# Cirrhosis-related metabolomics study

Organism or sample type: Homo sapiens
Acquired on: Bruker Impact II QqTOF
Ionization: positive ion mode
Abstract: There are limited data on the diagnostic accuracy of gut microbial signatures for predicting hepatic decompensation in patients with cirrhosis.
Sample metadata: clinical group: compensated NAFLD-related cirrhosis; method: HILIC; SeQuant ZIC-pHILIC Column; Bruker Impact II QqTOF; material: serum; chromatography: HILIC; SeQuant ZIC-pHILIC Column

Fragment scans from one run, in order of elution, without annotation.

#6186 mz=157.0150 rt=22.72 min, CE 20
98.975 100

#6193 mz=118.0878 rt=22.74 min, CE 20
118.087 100

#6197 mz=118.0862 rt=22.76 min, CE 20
118.087 100

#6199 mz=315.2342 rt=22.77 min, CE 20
315.233 100

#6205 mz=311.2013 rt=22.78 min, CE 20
311.200 100

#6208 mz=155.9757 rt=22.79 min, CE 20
98.976 100

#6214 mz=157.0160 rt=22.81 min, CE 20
98.975 100
116.987 77

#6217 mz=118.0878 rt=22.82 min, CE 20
118.087 100

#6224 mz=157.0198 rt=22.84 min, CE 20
98.975 100

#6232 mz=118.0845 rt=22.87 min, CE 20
118.086 100

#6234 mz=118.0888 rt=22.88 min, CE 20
118.086 100

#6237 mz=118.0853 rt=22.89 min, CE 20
72.081 47
118.087 100

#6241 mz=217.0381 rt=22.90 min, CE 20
98.976 100
116.986 33

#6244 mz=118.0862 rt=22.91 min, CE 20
118.086 100

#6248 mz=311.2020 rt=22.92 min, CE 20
311.200 100

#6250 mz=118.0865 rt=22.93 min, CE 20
118.086 100

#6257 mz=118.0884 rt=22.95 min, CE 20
118.088 100

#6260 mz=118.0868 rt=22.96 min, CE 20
118.087 100

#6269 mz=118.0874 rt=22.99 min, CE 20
118.086 100

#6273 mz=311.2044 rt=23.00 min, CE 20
311.202 100

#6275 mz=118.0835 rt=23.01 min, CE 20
118.087 100

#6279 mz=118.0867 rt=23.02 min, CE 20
118.088 100

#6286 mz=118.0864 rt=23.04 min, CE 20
118.087 100

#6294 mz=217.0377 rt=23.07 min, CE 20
98.976 100
116.986 35
134.996 32

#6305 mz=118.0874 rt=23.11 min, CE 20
118.088 100

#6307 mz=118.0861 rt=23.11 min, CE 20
118.086 100

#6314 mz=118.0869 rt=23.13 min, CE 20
118.086 100

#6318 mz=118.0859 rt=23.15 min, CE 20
118.086 100

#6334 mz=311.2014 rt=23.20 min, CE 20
311.204 100

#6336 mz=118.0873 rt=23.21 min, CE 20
118.087 100

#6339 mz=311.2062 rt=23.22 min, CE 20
311.198 100

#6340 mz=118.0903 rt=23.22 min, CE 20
118.086 100

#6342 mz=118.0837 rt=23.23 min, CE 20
118.086 100

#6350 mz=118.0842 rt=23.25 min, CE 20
118.087 100

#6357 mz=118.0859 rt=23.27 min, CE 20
118.087 100

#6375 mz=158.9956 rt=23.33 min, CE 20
98.976 100

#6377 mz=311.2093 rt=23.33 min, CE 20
223.109 100

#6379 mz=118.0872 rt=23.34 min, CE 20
118.087 100

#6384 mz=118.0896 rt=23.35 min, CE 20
118.087 100

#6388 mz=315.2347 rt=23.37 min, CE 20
315.232 100

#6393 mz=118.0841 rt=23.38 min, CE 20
118.087 100

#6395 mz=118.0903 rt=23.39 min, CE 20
118.086 100

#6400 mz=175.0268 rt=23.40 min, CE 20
118.086 100

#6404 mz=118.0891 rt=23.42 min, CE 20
118.086 100

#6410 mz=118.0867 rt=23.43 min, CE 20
118.086 100

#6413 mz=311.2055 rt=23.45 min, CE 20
223.111 60
311.202 100

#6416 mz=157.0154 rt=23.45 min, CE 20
98.976 100

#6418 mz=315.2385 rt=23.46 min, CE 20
315.231 100

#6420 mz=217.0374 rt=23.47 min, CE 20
98.975 100
116.987 21

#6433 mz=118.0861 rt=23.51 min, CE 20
118.087 100

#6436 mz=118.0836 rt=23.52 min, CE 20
118.087 100

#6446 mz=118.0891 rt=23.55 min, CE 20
118.087 100

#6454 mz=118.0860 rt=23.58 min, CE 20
118.087 100

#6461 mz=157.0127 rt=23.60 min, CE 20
98.975 100

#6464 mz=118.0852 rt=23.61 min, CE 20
118.086 100

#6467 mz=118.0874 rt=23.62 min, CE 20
118.087 100

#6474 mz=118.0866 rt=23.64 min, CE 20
118.087 100

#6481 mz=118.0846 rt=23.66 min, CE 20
118.087 100

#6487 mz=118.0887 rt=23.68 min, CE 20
118.087 100

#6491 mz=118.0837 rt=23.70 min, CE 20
118.087 100

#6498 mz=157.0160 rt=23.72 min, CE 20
98.976 100

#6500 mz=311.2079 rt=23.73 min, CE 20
311.201 100

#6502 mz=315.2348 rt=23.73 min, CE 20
315.232 100

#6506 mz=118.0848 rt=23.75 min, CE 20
118.087 100

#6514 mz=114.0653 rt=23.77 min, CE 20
70.065 100

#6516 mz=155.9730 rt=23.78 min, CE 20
98.975 100

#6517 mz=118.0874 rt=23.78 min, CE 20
118.087 100

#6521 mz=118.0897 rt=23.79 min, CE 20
118.087 100

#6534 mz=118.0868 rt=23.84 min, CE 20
118.086 100

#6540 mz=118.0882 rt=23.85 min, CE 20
118.087 100

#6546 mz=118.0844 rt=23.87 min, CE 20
118.086 100

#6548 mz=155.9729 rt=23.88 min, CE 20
98.976 100

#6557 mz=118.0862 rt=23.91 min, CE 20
118.087 100

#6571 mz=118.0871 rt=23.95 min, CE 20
118.087 100

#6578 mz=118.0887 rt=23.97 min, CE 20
118.087 100

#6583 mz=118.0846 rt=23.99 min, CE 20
118.087 100

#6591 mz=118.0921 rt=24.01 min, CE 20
118.087 100

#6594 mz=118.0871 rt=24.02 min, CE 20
118.086 100

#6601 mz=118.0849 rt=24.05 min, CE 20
118.086 100

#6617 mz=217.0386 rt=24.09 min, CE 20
98.976 100
116.986 21

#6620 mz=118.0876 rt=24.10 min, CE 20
118.086 100

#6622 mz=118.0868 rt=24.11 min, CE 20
118.087 100

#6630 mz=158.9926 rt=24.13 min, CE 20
98.975 100

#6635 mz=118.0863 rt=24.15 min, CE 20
118.086 100

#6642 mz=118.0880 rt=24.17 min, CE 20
118.087 100

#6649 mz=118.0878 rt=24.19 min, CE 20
118.087 100

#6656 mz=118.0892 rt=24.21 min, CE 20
118.087 100

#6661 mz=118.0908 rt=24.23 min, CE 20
118.087 100

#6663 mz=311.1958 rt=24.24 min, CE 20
223.112 100

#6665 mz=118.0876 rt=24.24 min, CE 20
118.086 100

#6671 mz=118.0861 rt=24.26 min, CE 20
118.087 100

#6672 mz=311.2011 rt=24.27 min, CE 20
311.202 100

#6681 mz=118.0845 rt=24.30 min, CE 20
118.087 100

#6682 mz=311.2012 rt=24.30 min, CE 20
311.203 100

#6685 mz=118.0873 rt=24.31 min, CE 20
118.086 100

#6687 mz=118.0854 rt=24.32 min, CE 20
118.086 100

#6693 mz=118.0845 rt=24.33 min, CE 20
118.086 100

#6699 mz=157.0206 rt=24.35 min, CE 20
98.975 100

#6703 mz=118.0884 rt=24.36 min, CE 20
118.087 100

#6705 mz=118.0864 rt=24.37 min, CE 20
118.087 100

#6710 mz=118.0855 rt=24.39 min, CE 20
118.087 100

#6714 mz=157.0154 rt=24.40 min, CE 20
98.976 100

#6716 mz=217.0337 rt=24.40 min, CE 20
98.976 100
116.987 33

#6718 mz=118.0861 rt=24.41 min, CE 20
118.087 100

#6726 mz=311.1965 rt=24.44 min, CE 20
311.202 100

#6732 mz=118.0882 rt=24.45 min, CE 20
118.088 100

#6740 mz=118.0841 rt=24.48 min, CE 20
118.087 100

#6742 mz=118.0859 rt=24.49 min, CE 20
72.081 39
118.087 100

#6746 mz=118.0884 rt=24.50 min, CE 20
118.087 100

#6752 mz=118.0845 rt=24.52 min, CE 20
118.087 100

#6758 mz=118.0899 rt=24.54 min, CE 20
118.086 100

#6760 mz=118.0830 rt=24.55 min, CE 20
118.087 100

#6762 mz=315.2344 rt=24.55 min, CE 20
315.232 100

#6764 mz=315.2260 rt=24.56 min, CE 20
315.234 100

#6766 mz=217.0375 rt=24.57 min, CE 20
98.976 100
116.986 30

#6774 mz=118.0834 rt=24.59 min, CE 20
118.087 100

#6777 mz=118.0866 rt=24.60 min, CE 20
118.088 100

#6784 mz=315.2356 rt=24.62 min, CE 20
315.232 100
